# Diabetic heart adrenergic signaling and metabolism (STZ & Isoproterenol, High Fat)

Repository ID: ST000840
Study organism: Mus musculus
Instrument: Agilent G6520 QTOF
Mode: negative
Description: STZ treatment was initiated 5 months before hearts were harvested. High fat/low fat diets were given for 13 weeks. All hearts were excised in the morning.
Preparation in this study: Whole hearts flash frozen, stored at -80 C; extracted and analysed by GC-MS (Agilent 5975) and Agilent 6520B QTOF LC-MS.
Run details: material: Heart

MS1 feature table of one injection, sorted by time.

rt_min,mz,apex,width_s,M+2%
16.17,418.247,8.0e2,12,-
16.17,591.333,7.2e2,84,-
16.19,233.048,1.2e3,7,-
16.19,443.140,9.4e2,18,-
16.19,445.277,9.0e2,11,-
16.19,259.978,7.1e2,35,-
16.20,136.893,1.2e3,80,-
16.20,326.030,8.9e2,23,-
16.22,276.052,1.1e3,37,-
16.22,448.276,9.2e2,10,-
16.22,365.889,7.2e2,28,-
16.25,450.312,1.3e3,44,-
16.25,475.300,1.1e3,17,-
16.25,195.033,7.6e2,32,-
16.25,637.359,7.6e2,7,-
16.27,416.272,1.3e3,128,-
16.27,233.042,1.1e3,8,-
16.27,991.952,8.8e2,81,-
16.27,389.122,6.8e2,14,-
16.29,274.882,1.2e3,56,-
16.32,416.269,1.1e3,15,-
16.32,446.254,7.5e2,8,-
16.32,248.977,7.0e2,13,-
16.34,156.947,1.2e3,90,-
16.35,233.049,1.0e3,4,-
16.35,418.237,9.9e2,13,-
16.35,176.903,9.4e2,20,-
16.35,283.264,7.5e2,17,-
16.35,431.279,7.3e2,17,-
16.37,278.155,9.3e2,88,-
16.37,472.259,7.0e2,19,-
16.38,423.277,1.4e3,212,-
16.38,446.245,1.1e3,13,-
16.38,673.363,9.8e2,57,-
16.38,347.212,8.8e2,31,-
16.38,230.920,6.9e2,10,-
16.38,248.972,6.9e2,11,-
16.40,462.279,1.7e3,8,-
16.40,459.311,1.2e3,14,-
16.40,984.996,6.8e2,170,-
16.43,491.267,1.5e3,26,-
16.43,517.281,1.1e3,45,-
16.45,529.289,1.1e3,29,-
16.45,419.268,1.0e3,5,-
16.45,293.893,9.8e2,56,-
16.45,299.822,7.7e2,17,-
16.45,196.994,7.2e2,14,-
16.45,565.305,6.8e2,10,-
16.47,530.320,1.1e3,69,-
16.47,253.021,9.0e2,10,-
16.47,326.027,7.3e2,14,-
16.47,311.908,6.9e2,24,-
16.48,504.297,1.2e3,59,-
16.48,365.228,1.1e3,31,-
16.48,388.137,1.1e3,13,-
16.48,250.983,1.0e3,29,-
16.48,603.962,9.5e2,83,-
16.48,341.034,9.0e2,29,-
16.48,294.892,8.8e2,32,-
16.48,290.907,8.0e2,11,-
16.48,304.173,7.6e2,23,-
16.48,177.041,7.2e2,8,-
16.50,635.358,1.3e3,180,-
16.50,486.253,8.0e2,38,-
16.50,477.328,7.6e2,7,-
16.50,582.363,7.4e2,12,-
16.50,693.973,7.3e2,81,-
16.50,607.385,6.9e2,11,-
16.52,174.960,1.7e3,23,-
16.52,476.336,1.5e3,8,-
16.52,297.824,1.3e3,124,-
16.52,116.955,1.1e3,12,-
16.52,253.016,8.6e2,8,-
16.52,420.240,8.2e2,8,-
16.52,248.977,6.9e2,7,-
16.52,390.129,6.8e2,40,-
16.53,501.268,1.6e3,97,-
16.53,257.821,8.0e2,55,-
16.55,432.267,9.7e2,24,-
16.57,530.324,1.2e3,9,-
16.57,275.106,1.1e3,44,-
16.57,321.198,7.5e2,25,-
16.58,280.096,1.0e3,9,-
16.58,293.891,9.0e2,26,-
16.58,403.005,8.4e2,12,-
16.58,235.924,7.3e2,11,-
16.60,364.239,1.1e3,57,-
16.60,276.051,9.9e2,8,-
16.60,1159.992,9.3e2,227,-
16.60,504.302,9.2e2,10,-
16.60,406.248,7.2e2,65,-
16.62,327.022,1.7e3,113,-
16.62,263.009,1.0e3,20,-
16.62,530.316,9.8e2,20,-
16.62,472.250,8.1e2,24,-
16.62,661.373,7.3e2,43,-
16.62,396.861,7.0e2,8,-
16.63,327.025,1.6e3,8,-
16.63,404.234,8.3e2,46,-
16.63,446.244,7.7e2,17,-
16.63,278.157,6.8e2,24,-
16.65,475.302,1.1e3,13,-
16.65,465.253,9.6e2,40,-
16.65,499.280,9.0e2,49,-
16.65,289.063,7.9e2,12,-
16.65,317.094,7.3e2,31,-
16.67,405.160,8.8e2,20,-
16.68,459.307,1.2e3,38,-
16.68,120.040,7.7e2,6,-
16.70,502.264,9.3e2,12,-
16.70,532.314,7.5e2,32,-
16.70,255.826,7.4e2,17,-
16.70,409.277,7.1e2,8,-
16.72,250.984,1.5e3,9,-
16.72,490.292,1.1e3,13,-
16.72,270.899,9.4e2,7,-
16.72,540.052,8.6e2,4,-
16.72,485.264,8.1e2,16,-
16.72,321.195,7.6e2,12,-
16.72,335.903,7.0e2,7,-
16.73,276.054,1.1e3,15,-
16.73,365.223,6.9e2,13,-
16.73,671.339,6.8e2,27,-
16.75,505.279,1.0e3,18,-
16.75,257.926,9.0e2,39,-
16.75,275.104,8.7e2,12,-
16.77,389.123,8.4e2,9,-
16.78,477.287,8.9e2,9,-
16.80,476.334,1.5e3,24,-
16.80,582.372,8.9e2,28,-
16.80,499.288,6.9e2,7,-
16.80,516.298,6.8e2,45,-
16.82,617.348,1.2e3,296,-
16.82,513.296,1.2e3,57,-
16.82,388.133,1.1e3,61,-
16.82,418.237,1.1e3,21,-
16.82,448.274,1.0e3,41,-
16.82,347.212,9.9e2,54,-
16.82,432.269,8.7e2,22,-
16.82,255.821,7.7e2,10,-
16.82,991.959,7.6e2,9,-
16.83,299.823,8.4e2,39,-
16.83,637.349,8.3e2,49,-
16.83,311.908,8.0e2,10,-
16.85,365.231,8.5e2,15,-
16.85,540.055,7.7e2,29,-
16.88,490.289,1.1e3,20,-
16.88,289.071,7.8e2,6,-
16.88,519.279,7.3e2,17,-
16.88,321.198,7.0e2,22,-
16.90,530.321,1.3e3,44,-
16.90,475.298,9.4e2,11,-
16.92,116.955,1.3e3,10,-
16.92,155.949,1.1e3,15,-
16.92,255.233,1.0e3,25,-
16.92,196.994,7.5e2,36,-
16.93,505.274,1.1e3,5,-
16.93,938.996,9.6e2,414,-
16.93,531.308,7.9e2,13,-
16.93,431.278,7.9e2,17,-
16.95,304.064,8.3e2,7,-
16.95,219.847,7.2e2,127,-
16.97,462.274,1.8e3,138,-
16.97,444.242,1.3e3,142,-
16.97,504.304,1.2e3,7,-
16.97,283.266,8.5e2,41,-
16.97,464.276,8.2e2,11,-
16.98,290.907,8.6e2,42,-
16.98,294.890,8.4e2,26,-
17.00,233.045,1.2e3,6,-
17.00,278.153,1.1e3,23,-
17.00,211.082,9.2e2,9,-
17.00,195.907,8.4e2,12,-
17.00,991.950,7.8e2,21,-
17.03,250.981,1.1e3,18,-
17.03,517.284,1.0e3,61,-
17.03,312.905,9.9e2,7,-
17.03,441.137,9.0e2,25,-
17.03,418.232,8.9e2,17,-
17.05,505.275,9.8e2,6,-
17.05,582.366,7.4e2,20,-
17.05,195.033,6.9e2,15,-
17.06,331.104,7.1e2,24,-
17.06,607.382,6.9e2,21,-
17.08,365.223,8.3e2,6,-
17.08,253.020,7.8e2,11,-
17.08,132.987,7.6e2,33,-
17.08,465.245,7.1e2,7,-
17.10,174.957,1.4e3,11,-
17.11,504.300,1.1e3,16,-
17.11,195.907,8.0e2,20,-
17.11,278.155,7.8e2,38,-
17.11,486.260,7.2e2,15,-
17.13,250.980,8.8e2,15,-
17.13,446.252,7.5e2,6,-
17.15,490.293,1.3e3,44,-
17.15,156.946,1.1e3,37,-
17.15,389.120,7.7e2,22,-
17.15,502.273,7.1e2,15,-
17.16,515.288,1.3e3,35,-
